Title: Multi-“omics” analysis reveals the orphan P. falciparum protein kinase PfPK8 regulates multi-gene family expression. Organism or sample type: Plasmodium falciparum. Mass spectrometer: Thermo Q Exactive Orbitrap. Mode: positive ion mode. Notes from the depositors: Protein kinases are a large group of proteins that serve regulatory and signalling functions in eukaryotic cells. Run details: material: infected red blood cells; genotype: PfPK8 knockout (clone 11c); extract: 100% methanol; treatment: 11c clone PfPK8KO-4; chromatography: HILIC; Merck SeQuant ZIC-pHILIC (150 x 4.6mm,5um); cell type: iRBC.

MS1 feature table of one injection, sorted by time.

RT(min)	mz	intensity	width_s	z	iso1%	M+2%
8.69	100.112	1.8e5	4	-	-	-
8.69	134.081	1.6e5	6	-	-	-
8.71	250.188	2.7e5	73	-	-	-
8.71	336.201	1.4e5	39	-	-	-
8.73	453.277	1.7e5	4	-	-	-
8.73	426.235	1.1e5	8	-	-	-
8.74	278.065	1.9e5	19	-	-	-
8.74	224.128	1.7e5	20	-	-	-
8.74	260.169	1.6e5	18	-	-	-
8.74	521.168	1.5e5	8	-	-	-
8.74	540.248	1.5e5	24	-	-	-
8.74	246.170	1.4e5	5	-	-	-
8.76	247.144	4.2e5	13	-	-	-
8.76	272.161	1.4e5	20	-	-	-
8.76	339.753	1.4e5	20	-	-	-
8.77	187.144	1.2e5	19	-	-	-
8.77	298.347	1.2e5	12	-	-	-
8.79	340.805	1.7e5	24	-	-	-
8.79	299.044	1.2e5	5	-	-	-
8.81	223.097	3.8e5	75	-	-	-
8.81	279.159	3.8e5	83	-	-	-
8.81	114.055	2.3e5	47	-	-	-
8.81	99.091	1.7e5	6	-	-	-
8.81	183.101	1.6e5	4	-	-	-
8.81	200.097	1.6e5	8	-	-	-
8.81	362.217	1.6e5	20	-	-	-
8.81	239.014	1.5e5	7	-	-	-
8.81	277.731	1.3e5	9	-	-	-
8.81	393.289	1.2e5	13	-	-	-
8.82	259.165	1.2e6	92	-	-	-
8.82	387.188	3.1e5	28	-	-	-
8.82	244.263	2.2e5	25	-	-	-
8.82	194.084	1.5e5	5	-	-	-
8.82	319.140	1.4e5	7	-	-	-
8.84	318.191	2.3e5	10	-	-	-
8.84	261.144	1.9e5	48	-	-	-
8.84	88.075	1.7e5	5	-	-	-
8.84	353.353	1.6e5	10	-	-	-
8.84	133.086	1.6e5	5	-	-	-
8.84	249.108	1.5e5	18	-	-	-
8.84	167.106	1.4e5	7	-	-	-
8.84	442.326	1.3e5	13	-	-	-
8.86	385.190	1.3e5	6	-	-	-
8.87	340.216	5.5e5	7	-	-	-
8.87	239.065	4.2e5	12	-	-	-
8.87	161.096	3.3e5	86	-	-	-
8.87	239.151	2.9e5	8	-	-	-
8.87	499.242	1.4e5	14	-	-	-
8.87	163.075	1.3e5	13	-	-	-
8.87	239.052	1.3e5	8	-	-	-
8.87	759.265	1.3e5	9	-	-	-
8.89	279.059	2.4e5	12	-	-	-
8.89	348.757	2.3e5	4	-	-	-
8.89	343.306	2.0e5	4	-	-	-
8.89	285.334	1.4e5	12	-	-	-
8.90	599.400	4.2e5	69	-	-	-
8.90	441.254	1.6e5	8	-	-	-
8.92	199.217	1.9e5	16	-	-	-
8.92	123.080	1.9e5	42	-	-	-
8.92	467.323	1.3e5	8	-	-	-
8.93	984.665	2.0e5	18	-	-	-
8.93	218.139	1.4e5	11	-	-	-
8.93	111.080	1.4e5	9	-	-	-
8.95	172.169	2.5e5	63	-	-	-
8.95	581.259	2.4e5	8	-	-	-
8.95	370.200	2.2e5	25	-	-	-
8.95	115.075	2.1e5	10	-	-	-
8.97	343.160	1.2e6	23	1	26	-
8.97	300.204	4.9e5	7	-	-	-
8.97	177.127	4.7e5	98	-	-	-
8.97	517.159	3.2e5	18	-	-	-
8.97	232.154	2.6e5	9	-	-	-
8.97	204.123	2.6e5	6	-	-	-
8.97	262.164	2.3e5	9	-	-	-
8.97	516.163	2.2e5	25	-	-	-
8.97	340.327	1.8e5	6	-	-	-
8.97	129.102	1.8e5	5	-	-	-
8.97	114.091	1.7e5	5	-	-	-
8.97	484.243	1.6e5	17	-	-	-
8.98	239.146	8.3e5	11	-	-	-
8.98	340.205	2.9e5	7	-	-	-
8.98	477.115	2.3e5	8	-	-	-
8.98	356.749	1.8e5	8	-	-	-
8.98	241.154	1.5e5	12	-	-	-
9.00	409.211	3.4e5	32	-	-	-
9.00	340.718	1.8e5	5	-	-	-
9.00	759.573	1.7e5	8	-	-	-
9.01	177.091	2.2e5	40	-	-	-
9.03	88.075	2.6e5	13	-	-	-
9.03	192.138	2.3e5	67	-	-	-
9.03	334.186	1.9e5	38	-	-	-
9.03	221.095	1.8e5	6	-	-	-
9.03	740.284	1.6e5	14	-	-	-
9.05	239.013	3.8e5	12	-	-	-
9.05	340.313	2.9e5	15	-	-	-
9.05	260.149	2.5e5	35	-	-	-
9.05	265.179	2.2e5	4	-	-	-
9.05	598.419	1.9e5	17	-	-	-
9.05	327.206	1.7e5	37	-	-	-
9.05	791.630	1.2e5	7	-	-	-
9.06	100.076	7.7e5	90	-	-	-
9.09	656.299	2.8e5	29	-	-	-
9.11	413.206	7.3e5	38	1	20	-
9.11	268.104	5.7e5	12	-	-	-
9.11	239.204	5.1e5	14	-	-	-
9.11	477.109	2.2e5	10	-	-	-
9.11	959.395	2.1e5	8	-	-	-
9.11	347.249	1.9e5	5	-	-	-
9.13	720.294	7.7e5	15	1	34	-
9.14	239.151	6.7e5	6	-	-	-
9.14	853.501	5.8e5	12	1	52	33
9.14	681.323	3.1e5	9	-	-	-
9.14	622.285	3.0e5	7	-	-	-
9.14	637.386	2.4e5	15	-	-	-
9.14	196.105	2.3e5	25	-	-	-
9.14	140.038	1.7e5	8	-	-	-
9.16	343.307	2.1e5	14	-	-	-
9.16	239.051	1.9e5	8	-	-	-
9.17	462.211	1.0e6	12	1	23	-
9.17	443.223	4.8e5	10	-	-	-
9.17	224.120	2.1e5	8	-	-	-
9.17	221.095	1.2e5	8	-	-	-
9.17	499.242	1.2e5	8	-	-	-
9.19	224.111	9.3e5	15	-	-	-
9.19	958.392	3.3e5	13	-	-	-
9.19	175.108	3.3e5	11	-	-	-
9.19	226.144	1.9e5	14	-	-	-
9.19	218.139	1.2e5	10	-	-	-
9.21	482.197	3.8e5	13	-	-	-
9.21	251.164	3.1e5	4	-	-	-
9.22	936.410	4.3e5	12	1	42	-
9.25	412.304	2.3e5	19	-	-	-
9.25	100.112	2.3e5	20	-	-	-
9.25	183.101	1.2e5	12	-	-	-
9.25	501.266	1.1e5	17	-	-	-
9.27	116.070	3.2e5	14	-	-	-
9.29	298.151	4.0e5	12	-	-	-
9.29	845.342	1.4e5	5	-	-	-
9.30	477.147	6.1e5	11	-	-	-
9.30	239.207	5.7e5	10	-	-	-
9.30	477.296	4.5e5	12	-	-	-
9.30	568.157	2.1e5	15	-	-	-
9.33	260.149	2.8e5	8	-	-	-
9.33	245.150	2.7e5	8	-	-	-
9.33	526.372	2.6e5	12	-	-	-
9.33	132.065	1.3e5	14	-	-	-
9.37	255.145	4.0e5	29	-	-	-
9.37	964.891	3.2e5	11	-	-	-
9.37	343.307	2.1e5	6	-	-	-
9.37	171.101	1.9e5	36	-	-	-
9.38	339.252	3.5e5	8	-	-	-
9.40	414.234	1.3e6	19	-	-	-
9.40	652.333	5.5e5	18	1	24	-
9.40	485.333	2.9e5	8	-	-	-
9.45	607.241	1.3e5	12	-	-	-
9.46	493.244	3.1e5	17	-	-	-
9.46	415.238	2.9e5	9	-	-	-
9.46	754.264	2.5e5	10	-	-	-
9.46	242.115	1.2e5	10	-	-	-
9.49	477.133	1.1e6	5	-	-	-
9.49	455.216	1.3e5	11	-	-	-
9.51	284.221	3.1e5	12	-	-	-
9.51	130.966	1.5e5	17	-	-	-
9.53	239.196	7.0e5	8	-	-	-
9.53	113.107	1.6e5	17	-	-	-
9.54	219.097	6.2e5	14	-	-	-
9.54	340.302	5.1e5	4	-	-	-
9.54	250.119	3.8e5	21	-	-	-
9.56	239.008	9.1e5	8	-	-	-
9.56	240.135	6.3e5	4	-	-	-
9.56	131.118	2.7e5	14	-	-	-
9.56	343.176	1.4e5	7	-	-	-
9.57	225.098	7.9e5	27	-	-	-
9.60	136.062	1.0e6	11	-	-	-
9.60	277.230	4.6e5	5	-	-	-
9.62	374.236	8.4e5	29	-	-	-
9.62	341.764	7.4e5	8	-	-	-
9.62	235.689	5.7e5	19	-	-	-
9.62	152.037	5.2e5	17	-	-	-
9.62	477.092	5.1e5	9	-	-	-
9.62	244.201	2.3e5	32	-	-	-
9.62	212.085	2.1e5	8	-	-	-
9.62	246.145	2.0e5	18	-	-	-
9.62	607.240	1.6e5	7	-	-	-
9.62	243.105	1.6e5	28	-	-	-
9.62	212.103	1.6e5	22	-	-	-
9.62	195.123	1.5e5	7	-	-	-
9.62	276.195	1.5e5	10	-	-	-
9.64	834.352	1.1e6	24	-	-	-
9.64	719.302	3.6e5	7	-	-	-
9.64	1112.795	3.4e5	9	-	-	-
9.64	1192.000	2.2e5	7	-	-	-
9.64	198.148	2.1e5	25	-	-	-
9.65	976.386	1.0e6	62	-	-	-
9.65	409.211	1.9e5	5	-	-	-
9.67	239.014	8.2e5	13	-	-	-
9.67	1072.450	6.8e5	28	2	102	-
9.67	1083.441	4.1e5	17	-	-	-
9.67	284.164	3.6e5	6	-	-	-
9.67	250.188	3.5e5	10	-	-	-
9.67	845.844	2.3e5	23	-	-	-
9.67	105.933	1.7e5	33	-	-	-
9.67	387.187	1.5e5	11	-	-	-
9.68	1073.950	4.1e5	16	-	-	-
9.70	836.350	1.6e5	7	-	-	-
9.72	239.002	9.0e5	13	-	-	-
9.72	753.258	7.3e5	48	-	-	-
9.72	1192.499	6.8e5	27	-	-	-
9.72	348.257	5.9e5	7	-	-	-
9.72	964.393	4.7e5	9	-	-	-
9.72	299.712	4.3e5	6	-	-	-
9.72	312.265	4.1e5	10	-	-	-
9.72	248.150	2.2e5	22	-	-	-
9.72	846.342	2.0e5	6	-	-	-
9.73	1073.451	5.6e5	14	-	-	-
9.73	340.304	5.4e5	10	-	-	-
9.73	1191.499	5.2e5	10	-	-	-
9.73	557.239	2.6e5	21	-	-	-
9.75	956.401	4.2e5	17	-	-	-
9.75	789.618	2.3e5	21	-	-	-
9.75	151.096	1.3e5	8	-	-	-
9.76	331.254	7.3e5	13	-	-	-
9.76	179.106	5.4e5	5	-	-	-
9.76	845.343	5.0e5	15	-	-	-
9.76	786.599	3.6e5	10	-	-	-
9.76	719.302	2.1e5	9	-	-	-
9.78	477.111	8.4e5	7	-	-	-
9.78	834.853	7.8e5	13	1	70	-
9.78	954.901	5.1e5	15	-	-	-
9.78	478.282	4.5e5	7	-	-	-
9.78	754.263	2.0e5	20	-	-	-
9.79	685.300	3.1e5	7	-	-	-
9.81	1084.437	1.8e5	11	-	-	-
9.81	188.128	1.5e5	11	-	-	-
9.82	319.140	6.0e5	14	-	-	-
9.82	526.372	3.8e5	7	-	-	-
9.82	697.541	3.4e5	28	-	-	-
9.82	384.188	3.3e5	8	-	-	-
9.84	515.160	1.3e6	89	-	-	-
9.84	88.076	5.2e5	13	-	-	-
9.86	370.200	1.4e5	8	-	-	-
9.87	239.174	3.4e5	11	-	-	-
9.90	239.159	5.2e5	9	-	-	-
9.92	440.251	3.1e5	10	-	-	-
9.92	400.219	2.8e5	8	-	-	-
9.93	190.107	2.0e5	6	-	-	-
9.93	194.118	1.7e5	11	-	-	-
9.95	685.801	6.4e5	11	-	-	-
9.95	726.289	2.9e5	8	-	-	-
9.95	113.107	1.4e5	18	-	-	-
9.97	341.764	6.6e5	14	-	-	-
9.97	277.230	5.8e5	7	-	-	-
9.97	509.418	4.1e5	36	-	-	-
9.98	100.076	8.2e5	65	-	-	-
9.98	804.851	7.2e5	12	-	-	-
9.98	423.235	4.2e5	7	-	-	-
9.98	964.894	1.9e5	8	-	-	-
9.98	200.201	1.7e5	19	-	-	-
10.00	249.109	4.5e5	11	-	-	-
10.00	234.133	2.2e5	22	-	-	-
10.00	516.163	1.7e5	9	-	-	-
10.01	686.298	4.4e5	6	-	-	-
10.03	239.013	9.2e5	5	-	-	-
10.03	212.121	6.0e5	7	-	-	-
10.03	250.188	3.8e5	19	-	-	-
10.03	343.174	3.2e5	17	-	-	-
10.03	924.900	2.9e5	6	-	-	-
10.03	607.241	2.0e5	9	-	-	-
10.03	719.299	1.8e5	7	-	-	-
10.04	200.097	1.1e6	10	-	-	-
10.04	240.084	6.1e5	11	-	-	-
10.04	340.216	5.0e5	11	-	-	-
10.04	88.076	4.4e5	13	-	-	-
10.04	485.333	3.3e5	12	-	-	-
10.04	378.213	1.3e5	16	-	-	-
10.06	508.415	1.0e6	17	-	-	-
10.06	685.300	8.1e5	18	-	-	-
10.06	923.397	6.8e5	9	2	81	-
10.06	177.091	3.6e5	11	-	-	-
10.07	329.182	4.4e5	11	-	-	-
10.09	566.252	1.5e5	9	-	-	-
10.10	804.348	8.2e5	15	1	70	-
10.10	549.748	6.3e5	15	-	-	-
10.10	299.220	5.1e5	17	-	-	-
10.10	299.712	4.2e5	6	-	-	-
10.10	241.154	3.9e5	10	-	-	-
10.10	399.188	3.8e5	11	-	-	-
10.10	501.185	3.3e5	6	-	-	-
10.10	228.269	3.1e5	25	-	-	-
10.10	964.889	3.1e5	6	-	-	-
10.10	284.222	2.5e5	10	-	-	-
10.10	300.203	2.5e5	26	-	-	-
10.12	239.203	1.1e6	9	-	-	-
10.12	239.002	7.3e5	8	-	-	-
10.12	455.217	6.6e5	14	-	-	-
10.12	845.342	4.1e5	13	-	-	-
10.12	409.211	3.0e5	14	-	-	-
10.12	232.154	1.5e5	15	-	-	-
10.12	114.091	1.3e5	13	-	-	-
10.13	738.287	1.3e6	74	-	-	-
10.13	258.279	6.8e5	22	-	-	-
10.13	726.289	4.6e5	8	-	-	-
10.13	924.397	3.7e5	20	-	-	-
10.13	273.084	3.0e5	6	-	-	-
10.13	373.254	2.0e5	6	-	-	-
10.13	243.105	1.5e5	8	-	-	-
10.15	302.124	6.8e5	11	-	-	-
10.15	271.319	4.3e5	23	-	-	-
10.15	198.149	1.8e5	10	-	-	-
10.15	188.128	1.3e5	6	-	-	-
10.15	218.122	1.2e5	6	-	-	-
10.16	138.043	7.1e5	12	-	-	-
10.16	166.050	4.7e5	22	-	-	-
10.16	177.127	4.2e5	12	-	-	-
10.16	526.372	3.6e5	8	-	-	-
10.20	789.619	4.1e5	17	-	-	-
10.20	239.044	2.6e5	10	-	-	-
10.21	235.689	8.8e5	4	-	-	-
10.21	977.383	7.7e5	6	-	-	-
10.21	224.128	4.6e5	6	-	-	-
10.21	216.159	3.6e5	17	-	-	-
10.21	384.187	3.2e5	13	-	-	-
10.21	229.155	1.9e5	12	-	-	-
10.21	171.102	1.8e5	9	-	-	-
10.23	213.099	8.5e5	38	-	-	-
10.23	240.135	8.5e5	6	-	-	-
10.23	137.057	6.8e5	10	-	-	-
10.23	340.303	5.4e5	6	-	-	-
10.23	348.257	5.2e5	8	-	-	-
10.23	144.138	4.9e5	10	-	-	-
10.23	880.378	4.9e5	6	-	-	-
10.23	413.789	4.5e5	14	-	-	-
10.23	188.111	4.3e5	8	-	-	-
10.23	477.317	3.7e5	7	-	-	-
10.23	846.340	3.6e5	9	-	-	-
10.23	130.966	3.2e5	6	-	-	-
10.23	440.251	3.0e5	21	-	-	-
10.23	194.118	2.1e5	6	-	-	-
10.23	223.096	1.9e5	25	-	-	-
10.23	111.044	1.9e5	19	-	-	-
10.23	113.107	1.8e5	6	-	-	-
10.23	195.122	1.5e5	9	-	-	-
10.24	451.197	4.7e5	9	-	-	-
10.27	88.076	4.9e5	8	-	-	-
10.27	212.085	2.1e5	11	-	-	-
10.30	179.106	5.0e5	16	-	-	-
10.32	402.267	4.1e5	15	-	-	-
10.32	845.843	3.6e5	19	-	-	-
10.32	340.216	2.5e5	5	-	-	-
10.34	964.892	3.7e5	9	2	110	-
10.37	242.115	2.5e5	14	-	-	-
10.37	104.107	1.9e5	15	-	-	-
10.43	1113.134	7.8e5	14	-	-	-
10.43	1192.001	6.7e5	17	-	-	-
10.43	112.050	5.6e5	16	-	-	-
10.45	466.198	3.2e5	7	-	-	-
10.45	228.098	2.2e5	9	-	-	-
10.46	1113.464	7.1e5	5	-	-	-
10.46	243.105	3.7e5	19	-	-	-
10.48	1193.501	8.8e5	12	-	-	-
10.51	1072.952	1.3e6	18	2	106	-
10.51	105.933	3.4e5	20	-	-	-
10.52	119.300	1.0e6	20	-	-	-
10.52	152.037	7.3e5	13	-	-	-
10.52	1191.835	6.3e5	7	-	-	-
10.52	148.060	6.0e5	8	-	-	-
10.52	1112.801	5.6e5	18	-	-	-
10.52	113.107	3.0e5	20	-	-	-
10.54	1191.500	1.3e6	13	1	104	-
10.54	956.403	8.0e5	22	-	-	-
10.54	221.096	5.7e5	13	-	-	-
10.54	284.164	3.4e5	43	-	-	-
10.57	88.076	6.8e5	20	-	-	-
10.57	1033.765	5.8e5	8	-	-	-
10.57	235.689	5.1e5	8	-	-	-
10.59	131.118	2.0e5	14	-	-	-
10.60	100.075	8.1e5	34	-	-	-
10.60	1193.001	7.7e5	9	-	-	-
10.60	508.414	6.1e5	13	-	-	-
10.62	455.217	1.1e6	16	-	-	-
10.65	475.222	8.3e5	12	-	-	-
10.65	845.343	4.7e5	7	2	74	-
10.65	846.399	4.0e5	8	-	-	-
10.65	250.188	3.9e5	9	-	-	-
10.65	462.349	3.6e5	13	2	71	-
10.68	238.115	1.2e6	13	2	28	-
10.68	239.152	1.1e6	4	-	-	-
10.68	976.386	9.8e5	12	1	62	-
10.68	340.216	4.4e5	10	-	-	-
10.68	339.252	4.1e5	21	-	-	-
10.70	146.081	6.6e5	76	-	-	-
10.70	300.204	4.2e5	5	-	-	-
10.70	251.164	3.9e5	7	-	-	-
10.70	130.966	3.8e5	6	-	-	-
10.70	234.134	2.7e5	193	-	-	-
10.70	177.091	1.4e5	6	-	-	-
10.71	515.161	1.1e6	13	1	26	-
10.71	171.149	1.0e6	44	-	-	-
10.71	455.349	6.2e5	401	-	-	-
10.71	161.096	3.1e5	16	-	-	-
